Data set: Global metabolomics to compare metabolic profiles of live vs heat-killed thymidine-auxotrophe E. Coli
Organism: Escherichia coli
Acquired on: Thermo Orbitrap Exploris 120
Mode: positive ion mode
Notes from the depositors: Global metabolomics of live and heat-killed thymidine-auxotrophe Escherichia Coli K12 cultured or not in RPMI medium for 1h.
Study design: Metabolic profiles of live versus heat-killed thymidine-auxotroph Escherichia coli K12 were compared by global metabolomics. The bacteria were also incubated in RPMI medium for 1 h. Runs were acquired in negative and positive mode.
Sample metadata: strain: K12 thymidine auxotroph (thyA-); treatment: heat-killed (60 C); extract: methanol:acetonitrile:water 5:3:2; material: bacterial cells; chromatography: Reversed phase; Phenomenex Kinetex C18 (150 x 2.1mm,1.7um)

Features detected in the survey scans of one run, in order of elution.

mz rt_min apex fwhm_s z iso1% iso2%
91.543 4.03 3.5e4 2 - - -
202.011 4.04 1.1e5 4 - - -
131.035 4.04 9.7e4 3 - - -
141.953 4.04 6.3e4 4 - - -
156.994 4.04 5.8e4 2 - - -
312.943 4.04 5.6e4 4 - - -
159.006 4.04 5.4e4 4 - - -
194.983 4.04 4.7e4 15 - - -
141.114 4.04 3.7e5 12 - - -
182.992 4.04 7.2e4 2 - - -
78.500 4.04 6.1e4 3 - - -
292.867 4.04 5.5e4 3 - - -
158.966 4.04 5.3e4 2 - - -
252.973 4.04 5.3e4 5 - - -
177.974 4.04 3.7e4 1 - - -
109.524 4.05 2.7e5 3 - - -
155.003 4.05 1.9e5 11 - - -
99.015 4.05 7.3e4 5 - - -
284.267 4.05 4.4e4 2 - - -
158.154 4.05 4.2e4 2 - - -
303.904 4.05 3.8e4 2 - - -
269.211 4.05 3.7e4 5 - - -
156.966 4.05 4.0e5 21 - - -
225.987 4.05 4.6e4 8 - - -
170.980 4.05 4.5e4 3 - - -
102.533 4.05 4.4e4 4 - - -
135.970 4.05 4.4e4 9 - - -
171.034 4.05 3.8e4 2 - - -
200.996 4.06 3.6e5 9 - - -
318.908 4.06 5.6e4 11 - - -
267.268 4.06 5.1e4 1 - - -
150.996 4.06 4.9e4 3 - - -
226.012 4.06 4.2e4 4 - - -
145.930 4.06 3.8e4 2 - - -
110.523 4.06 1.1e5 2 - - -
72.937 4.06 6.6e4 5 - - -
132.004 4.06 5.4e4 6 - - -
109.516 4.06 5.4e4 5 - - -
137.964 4.06 4.2e4 8 - - -
417.847 4.06 3.9e4 2 - - -
173.959 4.06 3.5e4 5 - - -
133.975 4.06 9.4e4 5 - - -
120.026 4.06 8.7e4 1 - - -
224.076 4.06 4.0e4 2 - - -
202.971 4.06 3.5e4 2 - - -
143.959 4.07 1.2e5 4 - - -
120.037 4.07 1.0e5 1 - - -
92.522 4.07 6.1e4 7 - - -
201.976 4.07 4.5e4 2 - - -
96.011 4.07 4.2e4 5 - - -
101.012 4.07 1.0e5 2 - - -
69.495 4.07 7.2e4 3 - - -
316.891 4.07 5.2e4 3 - - -
113.519 4.07 4.6e4 2 - - -
130.008 4.08 1.3e5 17 - - -
83.517 4.08 3.5e4 1 - - -
190.993 4.08 1.1e5 7 - - -
326.937 4.08 4.6e4 3 - - -
172.995 4.08 4.4e4 6 - - -
167.070 4.08 4.0e4 8 - - -
169.977 4.09 9.4e5 6 - - -
117.026 4.09 5.3e4 4 - - -
78.500 4.09 4.8e4 2 - - -
131.035 4.09 7.1e4 2 - - -
83.039 4.09 6.9e4 3 - - -
175.977 4.09 4.9e4 3 - - -
109.524 4.10 1.6e5 6 - - -
94.547 4.10 7.5e4 9 - - -
143.107 4.10 4.2e4 4 - - -
80.050 4.10 4.2e4 2 - - -
90.507 4.10 8.3e5 2 - - -
308.887 4.10 3.7e4 3 - - -
78.999 4.10 7.9e4 2 - - -
213.946 4.10 5.0e4 2 - - -
165.994 4.10 4.9e4 8 - - -
72.937 4.10 4.3e4 7 - - -
271.227 4.10 3.8e4 5 - - -
125.536 4.10 3.7e4 9 - - -
202.012 4.11 9.0e4 10 - - -
133.975 4.11 8.9e4 6 - - -
74.060 4.11 5.4e4 9 - - -
170.981 4.11 5.2e4 6 - - -
145.930 4.11 3.9e4 3 - - -
154.486 4.11 3.9e4 6 - - -
132.035 4.12 5.3e4 5 - - -
288.919 4.12 4.5e4 7 - - -
97.992 4.12 3.9e4 2 - - -
131.035 4.12 5.5e4 4 - - -
89.003 4.12 4.0e4 4 - - -
184.986 4.13 7.3e5 2 - - -
154.993 4.13 1.2e5 2 - - -
181.988 4.13 3.7e4 6 - - -
88.023 4.13 3.6e4 2 - - -
79.997 4.13 3.6e4 6 - - -
90.507 4.14 8.9e5 3 - - -
143.959 4.14 7.9e4 4 - - -
88.004 4.14 3.8e4 4 - - -
113.961 4.14 5.2e4 1 - - -
138.980 4.14 4.9e4 1 - - -
115.964 4.15 4.8e5 2 - - -
